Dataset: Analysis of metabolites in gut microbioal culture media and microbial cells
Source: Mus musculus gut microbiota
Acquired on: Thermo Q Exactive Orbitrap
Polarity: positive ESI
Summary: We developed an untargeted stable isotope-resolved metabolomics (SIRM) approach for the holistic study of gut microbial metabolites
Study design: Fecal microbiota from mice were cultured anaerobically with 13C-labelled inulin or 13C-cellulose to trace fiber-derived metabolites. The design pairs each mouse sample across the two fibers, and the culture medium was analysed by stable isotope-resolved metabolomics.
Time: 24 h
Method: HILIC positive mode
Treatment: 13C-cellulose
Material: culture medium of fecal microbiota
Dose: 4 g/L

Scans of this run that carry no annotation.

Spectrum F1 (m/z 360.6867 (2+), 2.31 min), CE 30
BEGIN PEAKS
116.0708/100.0
70.0659/89.7
217.1332/56.8
86.0969/40.2
110.0715/28.7
185.1646/27.2
245.1281/14.6
129.1022/14.6
72.0815/9.9
218.1368/9.6
263.1386/9.3
84.0813/8.0
247.1286/7.9
120.0809/7.7
146.0269/7.4
577.3078/7.2
289.1579/6.8
213.1593/6.7
251.1498/6.7
84.0449/6.4
117.0740/6.0
468.2444/5.8
END PEAKS

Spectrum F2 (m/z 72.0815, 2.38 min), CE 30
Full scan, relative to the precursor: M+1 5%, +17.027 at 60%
BEGIN PEAKS
72.0814/100.0
55.0551/7.2
70.0658/5.8
57.0582/1.6
55.0187/0.6
END PEAKS

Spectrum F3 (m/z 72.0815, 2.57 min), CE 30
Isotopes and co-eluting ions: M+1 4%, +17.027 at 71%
BEGIN PEAKS
72.0815/100.0
55.0551/4.1
70.0659/2.7
57.0581/0.8
END PEAKS

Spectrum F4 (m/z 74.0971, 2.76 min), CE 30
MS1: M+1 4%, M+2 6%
BEGIN PEAKS
74.0971/100.0
72.0815/77.4
55.0551/2.5
END PEAKS

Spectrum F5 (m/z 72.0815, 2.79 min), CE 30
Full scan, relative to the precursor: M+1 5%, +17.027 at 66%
BEGIN PEAKS
72.0815/100.0
55.0551/3.9
70.0658/1.5
57.0581/0.6
END PEAKS

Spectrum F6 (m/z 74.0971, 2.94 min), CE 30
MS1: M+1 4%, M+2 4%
BEGIN PEAKS
74.0971/100.0
72.0815/52.7
55.0551/2.0
END PEAKS

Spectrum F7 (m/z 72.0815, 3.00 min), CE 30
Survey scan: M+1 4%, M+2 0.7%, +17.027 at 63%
BEGIN PEAKS
72.0815/100.0
55.0551/4.4
70.0659/2.0
57.0582/0.9
END PEAKS

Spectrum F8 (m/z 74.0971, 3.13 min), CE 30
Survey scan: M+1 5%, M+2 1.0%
BEGIN PEAKS
74.0971/100.0
72.0815/25.2
55.0551/1.6
END PEAKS

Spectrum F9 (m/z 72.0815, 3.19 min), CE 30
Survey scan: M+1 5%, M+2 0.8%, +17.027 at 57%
BEGIN PEAKS
72.0815/100.0
55.0551/8.6
70.0659/2.9
57.0582/1.7
56.0503/1.1
END PEAKS

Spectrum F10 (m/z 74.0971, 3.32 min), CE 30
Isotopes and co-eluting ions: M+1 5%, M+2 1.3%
BEGIN PEAKS
74.0971/100.0
72.0815/12.1
55.0551/1.6
END PEAKS

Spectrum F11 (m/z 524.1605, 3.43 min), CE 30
BEGIN PEAKS
132.1018/100.0
86.0969/47.7
359.0277/25.1
91.0578/12.0
133.1051/10.3
167.0552/7.6
360.0281/7.0
87.1003/4.4
73.0474/4.3
END PEAKS

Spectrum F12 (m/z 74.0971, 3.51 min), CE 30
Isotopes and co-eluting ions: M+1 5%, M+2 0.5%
BEGIN PEAKS
74.0971/100.0
72.0815/4.9
55.0551/1.2
56.0504/0.5
END PEAKS

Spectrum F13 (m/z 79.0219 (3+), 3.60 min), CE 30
BEGIN PEAKS
79.0218/100.0
63.9985/52.6
61.0115/19.4
62.0193/5.0
END PEAKS

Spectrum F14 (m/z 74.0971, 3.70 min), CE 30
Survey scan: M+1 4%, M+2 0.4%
BEGIN PEAKS
74.0971/100.0
72.0815/7.4
55.0551/2.2
56.0503/0.9
END PEAKS

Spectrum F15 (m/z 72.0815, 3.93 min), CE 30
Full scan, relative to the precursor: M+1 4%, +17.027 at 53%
BEGIN PEAKS
72.0814/100.0
70.0658/15.3
55.0551/14.9
57.0582/2.9
56.0584/0.8
56.0504/0.5
53.0395/0.5
55.0187/0.5
END PEAKS

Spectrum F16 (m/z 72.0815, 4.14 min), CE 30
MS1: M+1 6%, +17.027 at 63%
BEGIN PEAKS
72.0815/100.0
55.0551/6.8
70.0659/4.4
57.0582/1.4
END PEAKS

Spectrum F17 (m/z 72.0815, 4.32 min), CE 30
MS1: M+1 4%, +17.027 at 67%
BEGIN PEAKS
72.0814/100.0
55.0551/5.4
70.0658/3.5
57.0581/1.1
END PEAKS

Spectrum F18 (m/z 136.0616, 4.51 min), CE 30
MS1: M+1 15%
BEGIN PEAKS
136.0616/100.0
119.0353/0.6
END PEAKS

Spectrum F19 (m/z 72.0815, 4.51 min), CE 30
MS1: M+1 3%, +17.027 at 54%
BEGIN PEAKS
72.0815/100.0
70.0658/30.7
55.0551/11.5
57.0582/2.5
END PEAKS

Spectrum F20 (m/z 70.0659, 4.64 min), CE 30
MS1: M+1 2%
BEGIN PEAKS
70.0658/100.0
68.0502/1.5
END PEAKS

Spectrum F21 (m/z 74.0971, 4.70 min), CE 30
BEGIN PEAKS
72.0815/100.0
74.0971/62.0
55.0551/10.7
END PEAKS

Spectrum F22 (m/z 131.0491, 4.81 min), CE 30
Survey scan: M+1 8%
BEGIN PEAKS
86.0969/100.0
END PEAKS

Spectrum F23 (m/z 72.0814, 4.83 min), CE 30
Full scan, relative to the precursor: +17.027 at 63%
BEGIN PEAKS
70.0658/100.0
72.0814/70.8
55.0551/6.3
END PEAKS

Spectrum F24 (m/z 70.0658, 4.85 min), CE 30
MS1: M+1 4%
BEGIN PEAKS
70.0658/100.0
68.0502/1.2
END PEAKS

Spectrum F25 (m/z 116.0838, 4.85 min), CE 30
BEGIN PEAKS
70.0658/100.0
97.0764/7.2
71.0692/4.8
END PEAKS

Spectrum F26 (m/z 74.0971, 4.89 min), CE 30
BEGIN PEAKS
72.0815/100.0
74.0971/42.8
55.0551/7.9
END PEAKS

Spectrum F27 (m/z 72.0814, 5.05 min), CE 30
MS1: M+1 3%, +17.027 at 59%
BEGIN PEAKS
72.0815/100.0
70.0659/22.0
55.0551/8.2
57.0582/1.8
END PEAKS

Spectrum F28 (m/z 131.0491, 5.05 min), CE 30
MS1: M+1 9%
BEGIN PEAKS
86.0969/100.0
END PEAKS

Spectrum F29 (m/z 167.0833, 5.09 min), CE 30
BEGIN PEAKS
120.0808/100.0
121.0841/10.7
131.0490/3.7
END PEAKS

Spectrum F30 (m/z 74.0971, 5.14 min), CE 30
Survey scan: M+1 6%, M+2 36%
BEGIN PEAKS
72.0815/100.0
74.0971/31.3
55.0551/10.0
END PEAKS
